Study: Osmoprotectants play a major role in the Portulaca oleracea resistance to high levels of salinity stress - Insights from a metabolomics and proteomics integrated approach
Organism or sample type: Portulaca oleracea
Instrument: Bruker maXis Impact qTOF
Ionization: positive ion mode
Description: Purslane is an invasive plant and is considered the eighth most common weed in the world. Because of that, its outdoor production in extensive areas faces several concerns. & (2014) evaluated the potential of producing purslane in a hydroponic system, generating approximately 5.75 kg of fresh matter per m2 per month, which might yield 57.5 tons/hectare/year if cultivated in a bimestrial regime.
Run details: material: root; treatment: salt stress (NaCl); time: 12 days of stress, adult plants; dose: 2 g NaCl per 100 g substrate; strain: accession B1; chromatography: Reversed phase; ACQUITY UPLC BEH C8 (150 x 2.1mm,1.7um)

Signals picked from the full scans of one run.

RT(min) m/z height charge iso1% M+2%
13.70 256.3 1.9e3 - - -
13.74 133.9 1.5e3 - - -
13.75 96.5 1.9e3 - - -
13.76 142.0 2.0e3 - - -
13.77 259.9 1.5e3 - - -
13.78 149.0 1.4e3 - - -
13.81 194.1 2.6e3 - - -
13.81 158.2 1.8e3 - - -
13.86 338.3 1.7e3 - - -
13.89 209.2 1.2e3 - - -
13.92 225.1 1.9e3 - - -
13.92 162.0 1.7e3 - - -
13.94 117.0 1.3e3 - - -
13.95 215.9 1.3e3 - - -
13.96 96.5 1.4e3 - - -
14.00 142.0 1.3e3 - - -
14.01 167.1 2.7e3 - - -
14.01 195.1 2.0e3 - - -
14.01 452.2 1.5e3 - - -
14.02 453.2 2.0e3 - - -
14.05 112.0 1.4e3 - - -
14.07 230.1 1.9e3 - - -
14.07 245.9 1.9e3 - - -
14.08 117.0 1.4e3 - - -
14.08 133.9 1.6e3 - - -
14.08 124.1 1.6e3 - - -
14.09 141.1 1.5e3 - - -
14.11 99.0 1.7e3 - - -
14.11 256.9 2.3e3 - - -
14.11 162.0 1.7e3 - - -
14.12 263.9 1.7e3 - - -
14.14 233.9 2.2e3 - - -
14.17 540.0 2.0e3 - - -
14.17 225.1 1.7e3 - - -
14.19 458.1 1.3e3 - - -
14.20 463.1 1.9e3 - - -
14.21 801.1 1.5e3 - - -
14.21 193.0 2.8e3 - - -
14.21 742.2 2.2e3 - - -
14.21 436.1 2.1e3 - - -
14.21 340.2 1.8e3 - - -
14.21 462.1 1.4e3 - - -
14.22 607.1 2.0e3 - - -
14.22 667.3 1.9e3 - - -
14.22 331.0 1.9e3 - - -
14.22 241.1 1.8e3 - - -
14.22 349.0 1.8e3 - - -
14.22 397.1 1.7e3 - - -
14.22 124.1 1.6e3 - - -
14.22 657.2 1.5e3 - - -
14.22 440.1 1.4e3 - - -
14.22 721.2 2.5e3 - - -
14.22 113.1 2.1e3 - - -
14.22 539.0 1.8e3 - - -
14.22 699.2 1.5e3 - - -
14.22 744.2 1.3e3 - - -
14.23 326.0 2.0e3 - - -
14.23 378.1 1.5e3 - - -
14.23 520.0 1.6e3 - - -
14.24 481.1 2.1e3 - - -
14.24 183.0 1.2e3 - - -
14.31 124.1 1.7e3 - - -
14.32 97.5 1.3e3 - - -
14.32 338.3 1.2e3 - - -
14.32 133.9 1.8e3 - - -
14.32 235.9 1.4e3 - - -
14.33 201.0 1.2e3 - - -
14.34 200.2 2.8e3 - - -
14.35 86.5 1.9e3 - - -
14.36 280.3 2.3e3 - - -
14.37 479.2 1.4e3 - - -
14.38 122.0 1.5e3 - - -
14.39 149.0 2.1e3 - - -
14.40 112.0 1.9e3 - - -
14.41 97.5 1.7e3 - - -
14.41 117.0 1.9e3 - - -
14.42 273.1 1.3e3 - - -
14.43 146.0 1.5e3 - - -
14.44 538.0 1.6e3 - - -
14.44 141.1 1.7e3 - - -
14.45 201.0 1.7e3 - - -
14.45 109.0 1.6e3 - - -
14.45 556.4 1.4e3 - - -
14.45 369.4 1.3e3 - - -
14.46 215.9 2.2e3 - - -
14.46 101.5 1.3e3 - - -
14.46 235.9 1.3e3 - - -
14.47 134.0 1.5e3 - - -
14.48 99.0 2.0e3 - - -
14.49 124.1 1.9e3 - - -
14.49 443.2 2.3e3 - - -
14.50 465.2 1.5e3 - - -
14.53 183.0 2.1e3 - - -
14.53 185.0 1.9e3 - - -
14.53 453.2 1.8e3 - - -
14.53 90.0 1.6e3 - - -
14.53 88.5 1.5e3 - - -
14.53 286.9 1.2e3 - - -
14.54 273.1 1.8e3 - - -
14.54 101.1 1.6e3 - - -
14.54 122.0 1.2e3 - - -
14.56 97.5 1.8e3 - - -
14.57 479.2 2.3e3 - - -
14.57 286.9 1.6e3 - - -
14.58 79.0 2.5e3 - - -
14.58 100.0 2.0e3 - - -
14.58 306.1 1.5e3 - - -
14.61 279.2 1.5e3 - - -
14.61 250.1 1.5e3 - - -
14.61 244.9 1.4e3 - - -
14.62 296.3 2.4e3 - - -
14.62 97.5 1.9e3 - - -
14.62 258.9 1.5e3 - - -
14.66 124.1 2.6e3 - - -
14.66 139.0 1.5e3 - - -
14.66 235.9 1.4e3 - - -
14.66 88.5 1.4e3 - - -
14.67 133.9 1.4e3 - - -
14.68 279.9 1.3e3 - - -
14.71 134.0 1.5e3 - - -
14.71 286.9 1.2e3 - - -
14.72 99.0 1.7e3 - - -
14.73 124.1 2.7e3 - - -
14.73 479.2 2.0e3 - - -
14.73 258.9 1.5e3 - - -
14.74 235.2 1.9e3 - - -
14.74 284.3 2.2e3 - - -
14.76 109.0 1.5e3 - - -
14.76 140.0 1.3e3 - - -
14.77 457.3 2.1e3 - - -
14.77 101.1 1.9e3 - - -
14.79 316.3 2.6e3 - - -
14.79 141.1 1.6e3 - - -
14.79 312.4 1.7e3 - - -
14.81 178.1 1.5e3 - - -
14.81 146.0 1.4e3 - - -
14.81 139.0 1.2e3 - - -
14.82 101.1 1.8e3 - - -
14.82 614.4 1.4e3 - - -
14.82 477.8 1.2e3 - - -
14.83 395.2 2.6e3 - - -
14.83 201.0 2.1e3 - - -
14.83 100.0 1.6e3 - - -
14.84 112.0 2.1e3 - - -
14.84 394.1 1.1e3 - - -
14.84 281.2 1.5e3 - - -
14.85 226.2 1.5e3 - - -
14.88 97.5 1.4e3 - - -
14.88 365.1 2.6e3 - - -
14.88 323.1 1.8e3 - - -
14.89 101.1 2.3e3 - - -
14.90 313.2 2.1e3 - - -
14.93 282.3 2.2e3 - - -
14.95 238.0 1.6e3 - - -
14.96 282.3 2.4e3 - - -
14.97 477.8 1.1e3 - - -
14.99 141.2 2.3e3 - - -
15.00 85.1 2.3e3 - - -
15.00 522.1 1.9e3 - - -
15.01 281.2 1.8e3 - - -
15.01 360.1 1.8e3 - - -
15.01 378.2 1.7e3 - - -
15.02 282.3 2.7e3 - - -
15.02 345.1 1.7e3 - - -
15.02 121.1 1.5e3 - - -
15.03 309.1 1.7e3 - - -
15.03 162.0 1.4e3 - - -
15.03 383.2 2.4e3 - - -
15.05 226.2 1.5e3 - - -
15.05 280.2 1.6e3 - - -
15.06 223.1 2.7e3 - - -
15.06 141.1 1.9e3 - - -
15.07 222.0 2.0e3 - - -
15.07 321.3 1.6e3 - - -
15.07 368.4 2.2e3 - - -
15.07 294.1 1.8e3 - - -
15.08 446.2 2.7e3 - - -
15.08 303.1 1.9e3 - - -
15.08 420.1 1.7e3 - - -
15.08 162.0 1.7e3 - - -
15.08 316.6 1.8e3 - - -
15.09 323.1 1.2e3 - - -
15.09 447.2 1.7e3 - - -
15.09 288.1 1.6e3 - - -
15.10 278.0 1.1e3 - - -
15.10 318.1 1.7e3 - - -
15.12 672.5 1.6e3 - - -
15.13 201.0 1.5e3 - - -
15.14 310.3 1.8e3 - - -
15.14 245.9 1.5e3 - - -
15.17 100.1 1.2e3 - - -
15.18 273.2 2.3e3 - - -
15.18 238.1 1.2e3 - - -
15.18 201.0 1.2e3 - - -
15.19 551.6 1.8e3 - - -
15.21 107.0 1.7e3 - - -
15.22 226.2 1.8e3 - - -
15.23 265.3 2.5e3 - - -
15.23 111.0 1.9e3 - - -
15.24 116.0 1.4e3 - - -
